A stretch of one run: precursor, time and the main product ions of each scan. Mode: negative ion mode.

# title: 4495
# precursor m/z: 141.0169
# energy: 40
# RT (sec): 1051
M/Z height
59.014 1.000
//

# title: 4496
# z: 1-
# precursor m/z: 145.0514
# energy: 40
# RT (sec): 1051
M/Z height
98.082 0.887
103.023 0.788
112.080 0.964
119.949 0.907
122.865 1.000
128.988 0.932
129.969 0.880
135.089 0.905
//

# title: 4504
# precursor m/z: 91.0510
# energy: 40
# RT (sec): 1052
M/Z height
50.003 0.010
74.024 0.013
84.935 0.011
91.051 1.000
//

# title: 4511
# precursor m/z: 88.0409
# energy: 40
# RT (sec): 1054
M/Z height
51.483 0.013
56.631 0.015
72.611 0.018
88.041 1.000
//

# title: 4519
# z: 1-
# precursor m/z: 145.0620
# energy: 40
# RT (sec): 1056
M/Z height
97.078 1.000
99.094 0.534
//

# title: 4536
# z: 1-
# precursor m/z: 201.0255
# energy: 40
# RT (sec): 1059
M/Z height
59.014 1.000
157.036 0.091
201.025 0.041
//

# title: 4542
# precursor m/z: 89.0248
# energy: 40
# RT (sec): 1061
M/Z height
50.316 0.019
50.320 0.025
53.759 0.021
63.027 0.020
78.074 0.021
89.025 1.000
//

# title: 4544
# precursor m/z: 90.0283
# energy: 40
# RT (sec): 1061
M/Z height
54.302 0.014
71.589 0.015
72.017 0.026
84.173 0.018
85.307 0.016
90.028 1.000
//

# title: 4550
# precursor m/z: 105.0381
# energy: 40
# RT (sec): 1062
M/Z height
58.029 0.022
60.013 0.024
61.020 0.438
76.040 1.000
105.038 0.398
//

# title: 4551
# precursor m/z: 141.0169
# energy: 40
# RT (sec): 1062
M/Z height
59.014 1.000
//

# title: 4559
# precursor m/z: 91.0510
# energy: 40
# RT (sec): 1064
M/Z height
50.003 0.012
54.947 0.012
85.901 0.014
91.051 1.000
//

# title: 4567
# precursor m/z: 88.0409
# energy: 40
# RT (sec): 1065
M/Z height
57.713 0.015
65.224 0.014
65.607 0.016
65.773 0.013
68.155 0.017
88.041 1.000
//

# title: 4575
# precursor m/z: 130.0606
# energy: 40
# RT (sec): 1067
M/Z height
51.053 0.315
61.941 0.335
75.073 0.339
83.052 0.382
99.048 0.908
130.061 1.000
//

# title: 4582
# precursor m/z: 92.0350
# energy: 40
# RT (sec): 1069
M/Z height
57.273 0.017
65.859 0.017
70.344 0.023
74.024 0.028
81.507 0.022
85.103 0.019
92.035 1.000
//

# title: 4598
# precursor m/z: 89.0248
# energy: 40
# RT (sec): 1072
M/Z height
71.484 0.024
84.029 0.018
86.194 0.020
89.025 1.000
//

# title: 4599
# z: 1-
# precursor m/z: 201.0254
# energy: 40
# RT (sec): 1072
M/Z height
59.014 1.000
157.036 0.098
201.026 0.036
//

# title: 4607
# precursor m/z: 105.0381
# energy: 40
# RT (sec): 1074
M/Z height
53.997 0.026
58.029 0.036
60.013 0.034
61.020 0.434
71.877 0.036
76.040 1.000
105.038 0.401
//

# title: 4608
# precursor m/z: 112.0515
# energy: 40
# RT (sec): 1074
M/Z height
68.002 0.032
112.052 1.000
//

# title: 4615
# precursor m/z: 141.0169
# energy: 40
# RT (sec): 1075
M/Z height
59.014 1.000
//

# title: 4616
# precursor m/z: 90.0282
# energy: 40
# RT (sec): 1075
M/Z height
62.898 0.017
63.944 0.018
72.017 0.033
88.013 0.027
90.028 1.000
//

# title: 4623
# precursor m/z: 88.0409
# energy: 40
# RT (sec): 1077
M/Z height
56.264 0.012
67.184 0.015
71.376 0.014
88.041 1.000
//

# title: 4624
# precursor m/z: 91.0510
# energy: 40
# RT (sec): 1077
M/Z height
57.438 0.010
91.051 1.000
//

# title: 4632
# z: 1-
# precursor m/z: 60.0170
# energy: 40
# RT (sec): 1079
M/Z height
60.017 1.000
//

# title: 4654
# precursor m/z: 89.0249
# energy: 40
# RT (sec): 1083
M/Z height
64.211 0.030
73.384 0.029
75.814 0.028
82.597 0.030
89.025 1.000
//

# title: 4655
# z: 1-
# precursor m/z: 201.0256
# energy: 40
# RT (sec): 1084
M/Z height
59.014 1.000
157.036 0.094
201.025 0.030
//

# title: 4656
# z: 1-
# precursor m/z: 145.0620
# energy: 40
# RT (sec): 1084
M/Z height
62.010 0.298
97.078 1.000
99.094 0.785
//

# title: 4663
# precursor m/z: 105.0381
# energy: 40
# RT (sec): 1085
M/Z height
58.029 0.031
60.013 0.026
61.020 0.405
75.021 0.026
76.040 1.000
97.882 0.027
105.038 0.448
//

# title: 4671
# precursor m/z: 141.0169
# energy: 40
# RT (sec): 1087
M/Z height
59.014 1.000
//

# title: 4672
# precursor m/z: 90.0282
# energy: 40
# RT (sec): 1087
M/Z height
61.984 0.021
72.017 0.019
88.013 0.030
90.028 1.000
//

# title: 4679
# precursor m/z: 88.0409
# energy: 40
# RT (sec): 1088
M/Z height
53.055 0.014
54.742 0.015
66.194 0.014
66.791 0.015
67.541 0.016
69.601 0.019
83.236 0.015
88.041 1.000
//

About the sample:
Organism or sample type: Mus musculus
MS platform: Thermo Q Exactive Orbitrap
Preparation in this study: Organoids washed in PBS, flash-frozen; extracted with 80% methanol and freeze-thaw, speedvac dried, resuspended in 80% acetonitrile; HILIC (XBridge BEH Amide) Q Exactive Orbitrap, polarity switching, m/z 60-900, data-dependent MS2.
Sample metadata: material: embryonic stem cell derived eye organoids; strain: Rx-GFP knock-in EB5 embryonic stem cell line; treatment: none (no isotopic labeling); genotype: wild type; extract: 80% methanol
Dataset: Natural abundance of isotopic metabolite detection in mouse eye orgnaoids.
